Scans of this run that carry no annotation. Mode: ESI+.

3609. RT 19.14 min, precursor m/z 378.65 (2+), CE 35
369.77 100
318.26 6
309.44 5

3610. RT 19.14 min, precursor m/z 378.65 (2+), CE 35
370.77 8
369.90 100
318.14 4

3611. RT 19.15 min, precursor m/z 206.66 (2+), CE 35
341.27 6
240.22 10
225.22 13
224.21 73
173.21 7
131.08 11
130.07 100
126.08 14

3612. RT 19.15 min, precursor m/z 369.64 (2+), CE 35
555.35 9
468.19 9
360.88 100
346.89 19
343.88 4
331.06 7
309.06 17
301.30 52
292.20 7
287.31 7
220.10 4
164.05 6

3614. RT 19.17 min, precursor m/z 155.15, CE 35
74.03 5
73.00 100

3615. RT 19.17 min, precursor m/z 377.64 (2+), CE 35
369.80 100
318.10 5
309.20 4

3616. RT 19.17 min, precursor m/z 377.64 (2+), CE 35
370.78 7
369.90 100
318.35 7
309.42 4

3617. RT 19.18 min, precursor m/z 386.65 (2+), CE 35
377.72 100

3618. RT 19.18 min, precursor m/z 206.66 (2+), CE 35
341.27 5
240.20 8
225.27 14
224.23 75
173.19 8
131.00 13
130.07 100
126.12 16

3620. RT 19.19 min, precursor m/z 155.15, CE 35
73.00 100

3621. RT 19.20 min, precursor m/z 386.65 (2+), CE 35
377.70 100

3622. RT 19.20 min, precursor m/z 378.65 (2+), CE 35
369.76 100
364.71 12
318.28 9
309.29 6

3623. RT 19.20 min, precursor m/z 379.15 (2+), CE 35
370.75 10
369.86 100
364.91 16
318.32 9
309.34 5

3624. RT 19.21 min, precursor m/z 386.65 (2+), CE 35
377.83 100

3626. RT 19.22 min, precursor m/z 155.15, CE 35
74.10 4
73.00 100

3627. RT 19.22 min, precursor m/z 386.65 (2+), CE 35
377.72 100

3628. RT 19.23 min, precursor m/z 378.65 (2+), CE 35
369.82 100
365.32 8
364.64 20
355.76 8
319.02 8
318.10 15
309.31 7

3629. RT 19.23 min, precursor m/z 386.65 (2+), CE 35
377.83 100

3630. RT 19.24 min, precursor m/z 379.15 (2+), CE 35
370.74 8
369.87 100
365.36 13
364.69 16
355.95 7
318.40 18
309.35 8

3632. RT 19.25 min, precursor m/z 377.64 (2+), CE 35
370.75 19
369.90 100
365.75 9
364.92 29
355.99 8
319.23 5
318.35 24
309.40 12

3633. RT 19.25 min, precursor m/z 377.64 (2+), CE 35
370.76 7
369.93 100
364.90 24
355.90 8
318.34 16
309.31 8

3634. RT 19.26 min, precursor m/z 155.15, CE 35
73.00 100

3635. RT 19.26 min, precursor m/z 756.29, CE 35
738.25 100
720.23 9
710.21 5
635.11 93
617.20 27
607.10 8
589.20 6
480.25 5
472.22 6

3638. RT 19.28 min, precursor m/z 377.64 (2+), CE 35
370.78 24
369.87 100
365.77 5
364.99 17
355.92 8
319.34 5
318.36 25
309.43 11

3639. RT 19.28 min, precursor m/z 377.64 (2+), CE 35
370.73 9
369.93 100
364.89 17
355.87 6
318.88 9
318.16 12
309.17 6

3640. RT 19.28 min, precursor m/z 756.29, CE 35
738.18 100
720.26 9
710.16 5
635.08 83
617.19 26
607.27 7
589.25 6
472.29 5

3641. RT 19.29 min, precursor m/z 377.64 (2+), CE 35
371.23 8
370.31 100
365.85 9
365.14 13
356.11 5
319.34 6
318.54 14
309.51 7

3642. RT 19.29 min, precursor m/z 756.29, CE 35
739.26 62
738.26 85
721.27 8
720.28 8
710.30 6
636.19 42
635.14 100
618.27 12
617.19 24
608.30 4
607.20 7
589.30 5
480.20 5
472.24 6

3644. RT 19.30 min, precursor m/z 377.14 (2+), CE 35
370.77 23
369.92 100
365.79 4
364.94 15
355.94 7
319.29 4
318.33 19
309.42 11

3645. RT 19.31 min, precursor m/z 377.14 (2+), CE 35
370.76 6
369.91 100
364.91 19
355.90 6
318.34 18
309.21 7

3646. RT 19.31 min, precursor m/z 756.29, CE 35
738.20 100
720.30 11
710.21 6
635.16 88
617.25 25
607.20 7
591.27 4
589.18 6
480.26 5
472.18 4

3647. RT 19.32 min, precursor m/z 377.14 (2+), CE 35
371.24 5
370.27 100
365.33 23
356.06 5
319.28 4
318.50 15
309.52 6

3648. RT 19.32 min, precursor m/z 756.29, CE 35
739.23 55
738.25 79
721.32 8
720.27 9
710.30 6
636.21 42
635.16 100
618.26 12
617.26 27
607.31 7
591.26 4
589.25 6
480.22 5
472.28 5

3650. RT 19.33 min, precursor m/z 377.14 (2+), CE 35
370.76 23
369.93 100
365.75 7
364.94 25
355.94 7
319.36 4
318.38 25
309.96 5
309.16 7

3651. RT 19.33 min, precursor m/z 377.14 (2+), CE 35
519.26 5
370.32 100
369.60 94
365.70 9
364.91 54
355.90 16
319.34 4
318.36 34
309.94 7
309.19 11
220.15 5

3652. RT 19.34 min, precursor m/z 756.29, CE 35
738.24 100
720.26 11
710.30 7
635.16 99
617.21 27
607.22 9
591.24 4
589.29 5
480.20 5
472.27 6

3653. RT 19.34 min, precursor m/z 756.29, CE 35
739.24 49
738.27 68
721.24 8
720.26 8
710.26 6
636.16 42
635.12 100
618.24 13
617.20 25
607.18 8
591.24 5
589.30 5
480.21 5
472.21 6

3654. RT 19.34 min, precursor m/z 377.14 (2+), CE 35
370.77 62
370.08 100
365.82 22
365.10 40
356.70 5
356.05 10
319.31 9
318.48 27
309.94 11
309.14 5

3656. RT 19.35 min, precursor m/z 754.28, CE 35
739.30 50
738.20 79
721.28 7
720.27 9
710.28 6
636.27 42
635.16 100
618.27 14
617.22 27
608.23 5
607.26 7
589.15 6
480.22 6
472.23 6

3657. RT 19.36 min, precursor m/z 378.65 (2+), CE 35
369.85 100
364.83 52
355.83 11
318.31 20
309.33 10

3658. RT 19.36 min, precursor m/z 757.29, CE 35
739.20 46
738.22 67
721.27 7
720.22 10
710.26 5
636.18 38
635.14 100
618.25 12
617.23 25
607.29 7
591.21 5
589.26 5
480.25 5
472.25 5

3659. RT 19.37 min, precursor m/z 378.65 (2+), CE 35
370.74 12
369.89 100
365.77 5
364.93 69
355.94 17
318.32 27
309.43 12
304.46 5

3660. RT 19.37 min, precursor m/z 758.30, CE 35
740.21 62
739.24 97
722.36 11
721.22 13
711.36 8
637.19 46
636.18 100
635.21 58
619.33 15
618.25 27
617.23 15
608.22 8
592.22 7
590.32 6

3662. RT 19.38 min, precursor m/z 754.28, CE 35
739.25 46
738.21 76
721.30 9
720.32 9
711.25 5
710.27 6
636.18 40
635.18 100
618.29 14
617.20 30
607.27 8
589.22 5
480.20 8
472.22 7

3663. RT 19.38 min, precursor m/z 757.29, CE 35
739.24 45
738.22 61
721.27 7
720.26 8
711.29 5
710.21 5
636.17 38
635.13 100
618.25 12
617.23 25
607.21 7
591.22 5
589.23 5
480.19 5

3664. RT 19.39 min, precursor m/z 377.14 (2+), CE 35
635.26 4
369.81 90
364.86 100
355.85 20
334.27 4
318.25 27
309.20 9
304.35 8

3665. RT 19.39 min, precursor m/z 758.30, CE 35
740.23 56
739.25 96
722.37 11
721.26 13
712.26 6
711.26 9
637.15 39
636.25 100
635.20 54
619.22 15
618.22 27
617.23 12
608.28 7
592.18 7

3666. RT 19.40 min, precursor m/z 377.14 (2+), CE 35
370.38 46
369.61 51
365.74 12
364.95 100
356.04 20
334.20 4
318.34 23
309.33 9
304.37 9

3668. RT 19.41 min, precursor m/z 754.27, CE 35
739.24 45
738.30 67
737.67 7
721.23 7
720.31 8
710.23 7
636.18 35
635.13 100
618.31 16
617.14 27
607.16 10
591.15 7
589.23 7
480.09 6

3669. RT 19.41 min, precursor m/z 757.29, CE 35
739.27 44
738.23 57
721.28 8
720.30 8
710.28 6
636.16 39
635.19 100
618.22 14
617.24 26
607.21 8
591.20 5
589.22 5
480.25 5
472.28 4

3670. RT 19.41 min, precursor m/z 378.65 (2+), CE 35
635.19 4
369.77 86
364.84 100
355.84 21
334.15 4
318.71 5
318.09 21
309.27 12
304.35 7

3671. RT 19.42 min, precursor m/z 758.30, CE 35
740.22 58
739.26 92
722.21 10
721.29 12
711.36 8
637.28 49
636.12 100
635.16 47
619.24 15
618.25 30
617.17 14
608.22 8
592.25 7
591.18 6

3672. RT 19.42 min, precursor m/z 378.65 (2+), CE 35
635.16 6
591.24 5
370.75 11
369.88 100
365.33 70
364.71 93
356.38 13
355.77 19
341.88 5
334.28 6
318.33 38
309.43 15
304.15 7

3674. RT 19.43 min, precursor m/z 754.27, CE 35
739.24 44
738.18 66
721.25 7
720.27 10
710.26 6
636.16 43
635.15 100
618.23 18
617.24 30
607.16 10
591.16 8
589.25 7
480.25 6
472.12 7

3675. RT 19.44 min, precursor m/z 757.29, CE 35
739.26 48
738.22 58
721.22 8
720.25 8
711.28 5
710.23 5
636.19 40
635.18 100
618.18 14
617.21 26
608.29 5
607.22 7
480.20 6
472.17 8

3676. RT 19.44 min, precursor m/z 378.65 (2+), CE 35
591.18 5
369.80 74
364.80 100
356.32 5
355.70 15
318.26 25
309.30 10
304.11 5

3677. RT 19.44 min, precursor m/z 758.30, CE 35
740.21 51
739.21 86
722.30 11
721.24 11
712.23 6
711.18 8
637.29 42
636.21 100
635.11 46
619.20 14
618.31 25
617.39 17
608.26 8
592.27 7

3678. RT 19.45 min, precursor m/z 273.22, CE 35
255.03 5
227.23 41
186.16 100
168.07 44
132.18 16
130.12 40
112.11 8
86.08 31

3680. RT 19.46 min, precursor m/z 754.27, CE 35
739.27 45
738.17 69
721.25 8
720.26 11
710.34 8
636.20 42
635.13 100
618.20 17
617.21 31
607.23 12
591.23 6
589.24 7
480.19 7
472.19 8

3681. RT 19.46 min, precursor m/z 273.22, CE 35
264.17 4
227.20 38
186.10 100
168.23 34
132.10 19
130.15 37
112.05 5
86.13 30

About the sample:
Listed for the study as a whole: Physcomitrium patens, blank sample
Mass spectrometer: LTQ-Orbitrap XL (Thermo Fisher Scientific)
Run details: tissue: gametophore; strain: Gransden; organism: Physcomitrium patens
Study: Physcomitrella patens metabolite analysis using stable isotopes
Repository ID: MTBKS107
